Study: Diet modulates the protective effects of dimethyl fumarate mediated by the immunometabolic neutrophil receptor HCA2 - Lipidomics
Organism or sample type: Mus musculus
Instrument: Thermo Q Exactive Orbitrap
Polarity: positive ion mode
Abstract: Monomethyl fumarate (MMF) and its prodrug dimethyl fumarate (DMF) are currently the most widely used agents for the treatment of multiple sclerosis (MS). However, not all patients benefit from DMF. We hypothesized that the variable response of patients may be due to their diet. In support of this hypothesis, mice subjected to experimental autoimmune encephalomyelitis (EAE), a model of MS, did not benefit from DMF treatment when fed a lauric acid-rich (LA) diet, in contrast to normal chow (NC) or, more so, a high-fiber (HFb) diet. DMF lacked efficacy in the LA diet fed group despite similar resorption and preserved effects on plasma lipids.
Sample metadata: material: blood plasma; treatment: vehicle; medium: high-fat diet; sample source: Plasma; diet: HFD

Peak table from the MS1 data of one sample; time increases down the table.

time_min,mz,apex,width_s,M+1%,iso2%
16.34,661.5400,1.0e6,10,42,12
16.34,605.5520,7.3e5,10,42,11
16.34,640.5890,5.0e5,10,47,-
16.36,878.7009,3.7e6,21,59,-
16.36,776.6542,1.6e6,21,49,16
16.36,900.6830,4.6e5,19,64,-
16.36,786.6378,2.8e5,15,42,-
16.40,577.5175,5.3e5,10,40,-
16.42,603.5332,1.6e6,11,39,-
16.42,808.6226,1.6e6,12,50,-
16.42,576.5357,9.9e5,12,41,9
16.42,581.4911,5.2e5,9,44,-
16.42,830.6040,4.0e5,13,58,-
16.42,981.2809,3.6e5,9,86,56
16.42,653.5487,3.3e5,9,39,-
16.42,852.5878,3.0e5,9,50,-
16.42,597.4653,2.9e5,9,39,-
16.42,731.5966,2.4e5,9,47,-
16.45,880.7108,4.4e5,29,-,-
16.45,734.6063,3.8e5,12,47,-
16.45,980.2801,3.5e5,12,-,-
16.45,996.7345,2.6e5,10,55,-
16.45,798.6360,2.3e5,42,47,-
16.49,802.6667,3.9e6,19,54,14
16.49,836.6524,1.1e6,11,-,-
16.49,865.6889,5.5e5,19,45,-
16.49,824.6492,5.3e5,27,53,-
16.49,1229.1140,3.0e5,9,-,-
16.49,858.6347,2.4e5,14,69,-
16.52,648.6292,6.9e6,9,49,11
16.52,1318.2336,3.1e6,9,91,43
16.52,760.6213,2.2e6,15,53,15
16.52,612.6079,1.4e6,9,44,11
16.52,841.7173,1.1e6,17,47,14
16.52,687.5532,8.6e5,12,45,-
16.52,686.5844,7.2e5,9,49,17
16.52,682.5977,5.9e5,12,46,-
16.52,707.6782,5.1e5,9,40,-
16.52,804.5859,4.7e5,12,45,-
16.52,706.6816,2.9e5,9,-,-
